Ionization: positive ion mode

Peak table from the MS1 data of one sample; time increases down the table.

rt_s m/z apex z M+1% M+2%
997 146.980 3.1e1 - - -
997 670.616 2.2e1 - - -
997 732.718 1.9e1 - - -
997 708.499 1.1e1 - - -
998 590.553 4.9e1 - - -
998 602.551 3.9e1 - - -
998 380.332 2.0e1 - - -
998 647.627 2.0e1 - - -
998 498.489 1.9e1 - - -
998 557.468 1.6e1 - - -
998 406.332 4.8e1 - - -
998 632.596 4.4e1 - - -
998 591.545 3.5e1 - - -
998 707.505 1.7e1 - - -
998 751.492 1.6e1 - - -
999 648.633 4.6e1 - - -
999 429.321 2.7e1 - - -
999 680.672 2.2e1 - - -
999 636.635 4.5e1 - - -
999 576.546 4.2e1 - - -
999 674.642 3.2e1 - - -
999 763.496 2.4e1 - - -
999 560.512 2.2e1 - - -
999 686.665 2.0e1 - - -
999 358.277 1.1e1 - - -
1000 550.523 5.1e1 - - -
1000 182.189 4.7e1 - - -
1000 644.605 3.0e1 - - -
1000 676.673 2.9e1 - - -
1000 473.350 2.8e1 - - -
1000 521.480 2.2e1 - - -
1000 764.529 1.6e1 - - -
1000 485.372 4.6e1 - - -
1000 540.537 4.5e1 - - -
1000 408.359 1.2e1 - - -
1001 580.578 5.6e1 - - -
1001 357.258 4.4e1 - - -
1001 628.564 3.5e1 - - -
1001 510.486 2.9e1 - - -
1001 597.613 2.4e1 - - -
1001 579.551 3.4e1 - - -
1001 616.578 3.2e1 - - -
1001 612.528 2.0e1 - - -
1002 167.034 6.5e1 - - -
1002 581.572 3.3e1 - - -
1002 690.679 2.8e1 - - -
1002 611.629 2.0e1 - - -
1002 531.377 1.4e1 - - -
1003 660.636 3.8e1 - - -
1003 399.310 2.5e1 - - -
1003 520.259 1.7e1 - - -
1003 693.683 1.5e1 - - -
1003 634.620 4.8e1 - - -
1003 680.695 2.4e1 - - -
1003 544.470 1.7e1 - - -
1003 136.020 1.4e1 - - -
1004 783.571 5.4e1 1 43 -
1004 445.321 3.4e1 - - -
1004 452.382 1.8e1 - - -
1004 528.404 1.7e1 - - -
1004 396.326 1.3e1 - - -
1004 593.567 4.1e1 - - -
1004 600.547 2.7e1 - - -
1004 509.484 2.4e1 - - -
1004 689.663 2.0e1 - - -
1004 273.170 1.6e1 - - -
1004 102.089 1.3e1 - - -
1004 457.345 1.2e1 - - -
1005 217.108 2.5e1 - - -
1005 731.560 1.1e1 - - -
1005 764.543 1.9e1 - - -
1005 640.206 1.4e1 - - -
1006 564.546 4.3e1 - - -
1006 646.606 4.0e1 - - -
1006 626.200 3.5e1 - - -
1006 111.018 2.6e1 - - -
1006 555.566 2.4e1 - - -
1006 625.204 5.0e1 - - -
1006 589.543 3.3e1 - - -
1006 595.595 3.1e1 - - -
1006 549.500 2.3e1 - - -
1006 679.667 1.9e1 - - -
1006 597.604 1.8e1 - - -
1006 147.934 1.4e1 - - -
1007 487.355 3.0e1 - - -
1007 652.653 2.9e1 - - -
1007 587.519 2.2e1 - - -
1007 639.220 2.2e1 - - -
1007 520.475 2.0e1 - - -
1007 622.614 5.8e1 - - -
1007 357.260 4.5e1 - - -
1007 551.526 3.7e1 - - -
1007 623.626 3.0e1 - - -
1007 637.643 2.8e1 - - -
1008 596.591 4.8e1 - - -
1008 625.196 4.6e1 - - -
1008 588.528 3.3e1 - - -
1008 443.337 2.6e1 - - -
1008 665.671 2.5e1 - - -
1008 511.492 2.1e1 - - -
1008 583.592 1.9e1 - - -
1008 408.362 1.4e1 - - -
1008 581.568 3.6e1 - - -
1008 605.575 3.5e1 - - -
1008 539.537 3.4e1 - - -
1008 537.510 3.1e1 - - -
1008 706.718 2.3e1 - - -
1008 625.517 1.6e1 - - -
1008 250.184 1.0e1 - - -
1009 552.546 5.5e1 - - -
1009 182.192 5.0e1 - - -
1009 507.460 1.9e1 - - -
1009 618.585 4.4e1 - - -
1009 540.529 3.2e1 - - -
1009 678.686 3.2e1 - - -
1009 537.502 2.4e1 - - -
1009 485.373 2.2e1 - - -
1009 129.989 2.1e1 - - -
1010 606.595 6.1e1 - - -
1010 634.612 5.4e1 - - -
1010 620.605 5.4e1 - - -
1010 553.541 3.3e1 - - -
1010 616.584 3.3e1 - - -
1010 659.614 1.6e1 - - -
1010 466.409 1.5e1 - - -
1010 338.341 5.5e1 1 19 -
1010 522.496 3.1e1 - - -
1010 565.550 2.9e1 - - -
1010 506.479 1.8e1 - - -
1010 514.528 1.3e1 - - -
1011 604.575 5.0e1 - - -
1011 676.665 3.9e1 - - -
1011 217.107 2.9e1 - - -
1011 525.498 2.2e1 - - -
1011 517.426 1.6e1 - - -
1011 438.369 1.6e1 - - -
1011 492.454 1.3e1 - - -
1011 580.565 5.8e1 - - -
1011 564.538 5.4e1 - - -
1011 646.613 4.1e1 - - -
1011 703.550 2.6e1 - - -
1011 690.689 2.5e1 - - -
1012 636.632 4.5e1 1 58 -
1012 698.642 2.4e1 - - -
1012 520.471 2.3e1 - - -
1012 764.535 1.8e1 - - -
1012 719.726 1.2e1 - - -
1012 616.444 1.2e1 - - -
1012 568.571 4.7e1 - - -
1012 621.606 3.7e1 - - -
1012 633.600 3.1e1 - - -
1012 733.556 2.3e1 - - -
1012 671.580 1.9e1 - - -
1012 506.467 1.7e1 - - -
1013 313.235 3.7e1 - - -
1013 635.615 3.2e1 - - -
1013 102.128 3.2e1 - - -
1013 705.501 2.3e1 - - -
1013 250.180 2.1e1 - - -
1013 584.623 1.6e1 - - -
1013 694.484 1.5e1 - - -
1013 638.629 4.6e1 - - -
1013 617.562 3.1e1 - - -
1013 575.523 3.0e1 - - -
1014 646.623 5.1e1 1 49 -
1014 357.252 3.9e1 - - -
1014 563.524 3.4e1 - - -
1014 672.641 3.0e1 - - -
1014 587.515 2.8e1 - - -
1014 103.957 2.4e1 - - -
1014 605.400 2.4e1 - - -
1014 507.466 1.9e1 - - -
1014 112.084 1.8e1 - - -
1014 726.660 1.6e1 - - -
1014 596.601 4.9e1 - - -
1014 664.663 4.1e1 - - -
1014 536.511 3.8e1 - - -
1014 540.542 3.8e1 - - -
1014 660.630 3.3e1 - - -
1014 522.483 3.3e1 - - -
1014 706.702 2.7e1 - - -
1014 124.086 1.5e1 - - -
1015 582.585 5.5e1 - - -
1015 607.582 4.0e1 - - -
1015 357.258 3.9e1 - - -
1015 688.663 3.4e1 - - -
1015 415.285 3.1e1 - - -
1015 614.536 2.8e1 - - -
1015 520.478 2.6e1 - - -
1015 702.677 2.4e1 - - -
1015 732.698 1.1e1 - - -
1015 618.577 5.0e1 - - -
1015 674.646 3.9e1 - - -
1015 577.532 3.7e1 - - -
1015 561.495 2.9e1 - - -
1015 496.464 2.4e1 - - -
1016 616.574 4.2e1 - - -
1016 506.455 1.9e1 - - -
1016 111.018 1.6e1 - - -
1016 136.024 1.4e1 - - -
1016 102.096 1.2e1 - - -
1016 606.585 6.4e1 - - -
1016 610.607 5.2e1 - - -
1016 672.625 3.6e1 - - -
1016 597.611 2.8e1 - - -
1016 553.532 2.3e1 - - -
1016 599.512 2.1e1 - - -
1016 529.419 2.0e1 - - -
1016 700.584 1.9e1 - - -
1016 564.202 1.9e1 - - -
1017 550.180 5.9e1 - - -
1017 144.986 5.4e1 - - -
1017 541.115 5.3e1 - - -
1017 696.641 2.0e1 - - -
1017 518.459 1.2e1 - - -
1017 620.591 6.0e1 - - -
1017 605.579 3.7e1 - - -
1017 526.514 3.0e1 - - -
1017 557.093 2.8e1 - - -
1017 603.547 2.6e1 - - -
1017 149.022 2.5e1 - - -
1017 708.514 2.2e1 - - -
1017 494.450 2.0e1 - - -
1017 540.160 1.9e1 - - -
1017 459.341 1.2e1 - - -
1018 592.574 6.4e1 - - -
1018 638.658 3.4e1 - - -
1018 537.508 2.7e1 - - -
1018 619.591 2.7e1 - - -
1018 523.483 2.2e1 - - -
1018 452.395 1.2e1 - - -
1018 590.556 6.2e1 - - -
1018 660.638 4.5e1 - - -
1018 536.514 3.8e1 - - -
1018 313.237 3.4e1 - - -
1018 690.662 3.3e1 - - -
1018 629.567 2.9e1 - - -
1018 686.650 2.7e1 - - -
1018 570.585 1.9e1 - - -
1018 643.584 1.5e1 - - -
1019 648.625 4.6e1 - - -
1019 399.309 3.8e1 - - -
1019 525.512 2.0e1 - - -
1019 578.565 5.6e1 - - -
1019 550.525 4.6e1 - - -
1019 660.623 4.2e1 - - -
1019 569.585 2.0e1 - - -
1019 707.718 1.2e1 - - -
1020 663.459 3.4e1 - - -
1020 609.600 3.3e1 - - -
1020 589.536 3.1e1 - - -
1020 581.575 3.0e1 - - -
1020 595.597 3.0e1 - - -
1020 393.299 2.9e1 - - -
1020 735.480 1.2e1 - - -
1020 646.609 4.6e1 - - -
1020 637.638 2.5e1 - - -
1020 129.985 1.7e1 - - -
1020 533.360 1.3e1 - - -
1021 957.559 4.2e1 - - -
1021 496.472 3.1e1 - - -
1021 630.576 2.9e1 - - -
1021 103.956 2.2e1 - - -
1021 584.606 1.8e1 - - -
1022 686.452 3.2e1 - - -
1022 619.438 2.7e1 - - -
1022 473.337 2.3e1 - - -
1022 673.632 1.9e1 - - -
1022 193.159 6.0e1 - - -
1022 175.146 4.7e1 - - -
1022 268.266 4.4e1 - - -
1023 339.646 6.0e1 - - -
1023 211.167 5.0e1 - - -
1023 392.311 4.9e1 - - -
1023 268.261 4.7e1 - - -
1023 198.186 4.2e1 - - -
1023 384.344 3.1e1 - - -
1023 366.327 2.4e1 - - -
1023 340.025 4.5e1 - - -
1023 212.201 4.3e1 - - -
1023 956.624 2.8e1 - - -
1023 352.322 2.4e1 - - -
1023 577.403 2.2e1 - - -
1023 527.416 1.8e1 - - -
1023 394.344 1.7e1 - - -
1023 525.523 1.7e1 - - -
1024 340.775 3.7e1 - - -
1024 721.544 3.2e1 - - -
1024 659.514 1.8e1 - - -
1024 533.342 1.8e1 - - -
1024 619.426 2.8e1 - - -
1024 597.483 2.2e1 - - -
1025 567.555 3.0e1 - - -
1025 682.649 2.2e1 - - -
1025 614.518 6.2e1 - - -
1025 538.520 5.5e1 - - -
1025 933.522 3.7e1 - - -
1025 680.695 2.8e1 - - -
1025 498.490 2.1e1 - - -
1025 649.463 1.3e1 - - -
1026 413.273 6.4e1 - - -
1026 561.496 4.4e1 - - -
1026 600.530 3.8e1 - - -
1026 508.477 3.1e1 - - -
1026 530.440 1.4e1 - - -
1026 602.546 5.5e1 - - -
1026 182.193 5.4e1 - - -
1026 609.605 4.7e1 - - -
1026 603.545 4.7e1 - - -
1026 581.573 4.5e1 - - -
1026 706.706 2.7e1 - - -
1026 765.492 2.2e1 - - -
1026 726.672 2.0e1 - - -
1026 411.348 1.8e1 - - -
1026 511.492 1.6e1 - - -
1027 144.980 6.5e1 - - -
1027 552.539 6.3e1 - - -
1027 574.522 4.4e1 - - -
1027 628.564 4.0e1 - - -
1027 688.660 3.5e1 - - -
1027 547.489 3.1e1 - - -
1027 509.473 2.0e1 - - -
1027 124.087 1.1e1 - - -
1027 562.517 5.2e1 - - -
1027 401.288 4.7e1 - - -
1027 619.583 3.9e1 - - -
1027 535.482 3.7e1 - - -
1027 570.603 2.7e1 - - -
1027 533.479 2.3e1 - - -
1027 103.954 2.0e1 - - -
1028 604.568 6.1e1 - - -
1028 660.624 4.9e1 - - -
1028 663.458 3.5e1 - - -
1028 714.684 2.9e1 - - -
1028 528.409 2.8e1 - - -
1028 639.638 2.8e1 - - -
1028 934.521 1.9e1 - - -
1028 544.470 1.7e1 - - -
1028 591.389 1.3e1 - - -
1028 499.397 1.2e1 - - -
1028 562.527 5.9e1 - - -
1028 674.657 4.1e1 - - -
1028 633.615 3.9e1 - - -
1028 629.565 3.3e1 - - -
1028 670.601 3.0e1 - - -
1028 507.455 2.7e1 - - -
1028 558.482 2.2e1 - - -
1028 492.436 2.1e1 - - -
1028 528.546 1.8e1 - - -
1029 664.664 5.6e1 - - -
1029 591.547 4.4e1 - - -
1029 553.535 3.4e1 - - -
1029 647.623 2.3e1 - - -
1029 853.421 2.2e1 - - -
1029 664.655 5.4e1 - - -
1029 589.536 4.9e1 - - -
1029 651.647 3.7e1 - - -
1029 585.500 3.1e1 - - -
1029 627.546 2.6e1 - - -
1029 513.501 1.5e1 - - -
1030 182.190 5.7e1 - - -
1030 658.622 4.1e1 1 51 -
1030 551.519 3.9e1 - - -
1030 631.587 3.7e1 - - -
1030 429.302 3.4e1 - - -
1030 763.518 3.0e1 - - -
1030 313.237 2.9e1 - - -
1030 612.622 2.6e1 - - -
1030 497.471 2.1e1 - - -
1030 707.703 2.0e1 - - -
1030 576.548 6.1e1 - - -
1030 550.525 5.5e1 - - -
1030 565.542 4.8e1 - - -
1030 413.274 4.3e1 - - -
1030 684.624 4.2e1 - - -
1030 649.625 4.0e1 - - -
1030 519.450 3.0e1 - - -
1030 525.501 2.7e1 - - -
1030 545.461 2.6e1 - - -
1030 694.486 2.3e1 - - -
1031 536.508 5.5e1 - - -
1031 538.528 5.3e1 - - -
1031 658.613 4.9e1 1 43 -
1031 692.693 4.2e1 - - -
1031 510.493 4.1e1 - - -
1031 615.539 3.5e1 - - -
1031 663.648 2.8e1 - - -
1031 498.490 2.5e1 - - -
1031 744.712 1.6e1 - - -
1031 623.617 3.6e1 - - -
1031 668.630 3.5e1 - - -
1031 656.595 3.3e1 - - -
1031 508.477 3.2e1 - - -
1031 611.627 2.7e1 - - -
1031 136.025 1.4e1 - - -
1032 602.555 5.3e1 - - -
1032 666.681 3.9e1 - - -
1033 660.615 5.0e1 - - -
1033 548.510 5.0e1 - - -
1033 601.533 4.6e1 - - -
